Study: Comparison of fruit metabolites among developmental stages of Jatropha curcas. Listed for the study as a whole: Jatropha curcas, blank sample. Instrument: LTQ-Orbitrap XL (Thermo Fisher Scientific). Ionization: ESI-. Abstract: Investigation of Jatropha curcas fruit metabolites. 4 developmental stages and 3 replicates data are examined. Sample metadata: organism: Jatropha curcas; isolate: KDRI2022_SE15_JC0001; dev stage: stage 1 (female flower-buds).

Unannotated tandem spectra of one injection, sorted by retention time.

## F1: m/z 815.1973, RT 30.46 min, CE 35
#M/Z;relative abundance (%)
289.0565;30.5
480.3024;30.3
593.2315;100.0
640.4172;67.1
695.1788;28.5
725.3976;23.8
740.4552;17.9
795.3503;14.4
797.3969;75.8
806.9081;39.9

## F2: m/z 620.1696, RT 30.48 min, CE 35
#M/Z;relative abundance (%)
211.2601;3.1
271.0991;73.1
318.1190;4.9
347.8360;5.7
409.4747;7.1
457.0613;4.0
458.0743;5.6
465.0318;50.8
466.4006;11.0
467.3423;8.9
471.1628;15.3
473.7765;4.0
487.2277;5.0
520.7518;3.4
523.6648;3.4
532.2930;3.7
557.9470;5.8
584.1966;3.4
596.9202;3.7
598.6177;12.2
600.3967;5.0
606.2029;18.1
609.3962;3.8
611.0316;100.0

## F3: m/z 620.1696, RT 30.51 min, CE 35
#M/Z;relative abundance (%)
207.1910;6.6
218.0926;3.0
259.2218;2.5
269.2956;4.8
271.1481;49.9
275.0089;4.2
347.7657;7.0
369.2391;4.9
381.0709;4.6
452.3250;3.6
456.4228;4.8
465.0657;33.2
465.7830;2.2
471.2470;3.3
527.2176;4.5
530.4237;2.7
535.0406;2.4
541.8957;7.8
575.4929;2.1
597.0760;7.5
603.2924;2.8
606.1823;37.5
609.2119;3.6
611.1450;100.0

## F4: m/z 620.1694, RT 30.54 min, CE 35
#M/Z;relative abundance (%)
207.0056;3.1
270.1248;2.2
271.1827;52.6
346.7331;2.5
393.3539;3.2
400.1779;4.8
407.4069;6.8
429.4789;2.9
456.1494;6.1
464.8593;79.2
465.8383;31.1
466.5133;3.8
468.1276;3.9
469.0079;2.7
474.2916;4.7
484.4518;4.1
496.9784;5.6
514.3292;3.4
537.6317;7.9
544.2321;6.5
560.9464;4.3
573.9418;5.3
575.9435;3.9
588.2367;3.6
597.1926;11.0
598.2029;5.8
601.7681;11.8
603.0271;3.4
604.6227;4.8
605.9800;10.3
606.8170;2.0
610.9989;100.0

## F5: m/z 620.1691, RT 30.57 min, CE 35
#M/Z;relative abundance (%)
231.1708;1.1
269.1660;2.2
271.0827;13.8
289.1131;4.9
367.1299;2.1
383.1397;1.9
429.4351;2.1
442.0296;6.2
443.3888;6.0
451.0618;8.2
452.1479;6.3
456.2917;7.7
457.1121;10.9
458.1765;1.9
464.9128;56.4
466.0709;8.7
467.4656;1.2
468.2293;3.1
474.2609;10.7
531.2360;3.5
557.3181;3.8
588.0130;4.9
596.6901;3.6
598.1765;9.8
601.8234;5.0
605.0860;3.5
606.1007;3.2
606.7120;1.3
610.9814;100.0
611.6751;18.6

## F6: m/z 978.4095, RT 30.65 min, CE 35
#M/Z;relative abundance (%)
284.9485;27.9
297.9347;14.1
378.7708;18.3
552.2656;47.2
591.2055;38.9
826.4994;16.9
832.7542;14.2
881.5651;23.8
907.3795;27.9
932.1583;68.0
953.5947;100.0
960.3749;12.7

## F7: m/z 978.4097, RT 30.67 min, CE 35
#M/Z;relative abundance (%)
506.0593;25.4
575.1263;35.7
784.4359;22.7
786.0839;23.0
837.3383;33.7
882.8636;28.2
905.6313;28.2
930.4059;100.0
950.1874;50.0
960.1332;55.0

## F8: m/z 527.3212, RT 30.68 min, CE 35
#M/Z;relative abundance (%)
151.0332;46.3
177.1394;6.3
233.1262;1.3
251.2424;38.0
269.3011;48.1
285.2436;1.0
291.2170;1.4
295.1937;70.9
295.7964;1.8
311.2083;2.5
312.9102;6.7
321.2955;5.9
338.7212;1.1
347.2394;1.7
365.0854;1.0
385.3297;1.1
395.2041;1.6
396.8480;1.2
401.2719;1.7
422.9173;2.4
425.2740;3.6
439.0931;6.5
447.3472;5.2
450.9362;3.6
454.3234;1.4
465.2622;39.4
468.9719;2.1
483.2527;10.6
490.1921;1.5
491.2903;4.5
509.2308;100.0
512.4433;2.6
513.1690;1.3

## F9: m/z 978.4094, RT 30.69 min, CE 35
#M/Z;relative abundance (%)
392.3625;27.0
463.1127;38.4
552.4872;30.8
591.1082;28.4
647.2247;27.0
783.5670;23.3
918.0687;52.5
932.2555;100.0
939.8891;96.7
960.0645;14.0
960.8892;49.7

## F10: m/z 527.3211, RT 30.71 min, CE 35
#M/Z;relative abundance (%)
151.1019;54.2
177.0143;7.9
251.2379;35.5
277.2977;3.9
295.2015;94.6
321.2786;8.9
347.2980;4.1
365.2767;4.0
402.6782;1.0
419.1969;1.1
421.1611;1.4
425.1015;3.4
439.0281;6.6
447.2392;9.5
462.4221;1.1
465.1187;41.1
468.7615;1.2
473.0915;1.0
482.7842;3.9
483.4580;8.9
491.3086;8.4
509.2761;100.0
512.9831;2.9
518.5822;2.3

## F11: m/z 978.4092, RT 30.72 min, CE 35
#M/Z;relative abundance (%)
631.3319;67.6
647.3434;99.0
648.0550;44.3
706.1840;99.9
816.1310;44.3
853.2589;67.5
858.2726;52.2
932.4450;88.2
943.0777;100.0
946.3561;64.2
960.5281;44.3

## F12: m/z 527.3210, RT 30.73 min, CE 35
#M/Z;relative abundance (%)
150.9975;39.1
177.1416;6.2
251.2327;35.8
269.2802;44.4
277.3377;1.8
295.2318;95.3
311.3196;5.9
313.0580;8.6
321.3040;10.3
337.1096;2.0
339.0418;1.5
347.3680;4.9
365.0585;2.3
383.1481;1.1
425.2061;1.8
439.1823;5.6
445.4868;1.1
447.4417;11.9
465.0863;38.4
468.8438;3.5
472.8546;2.6
481.0961;1.0
482.6765;2.8
483.2967;13.0
491.3013;6.3
508.7614;9.8
509.3815;100.0
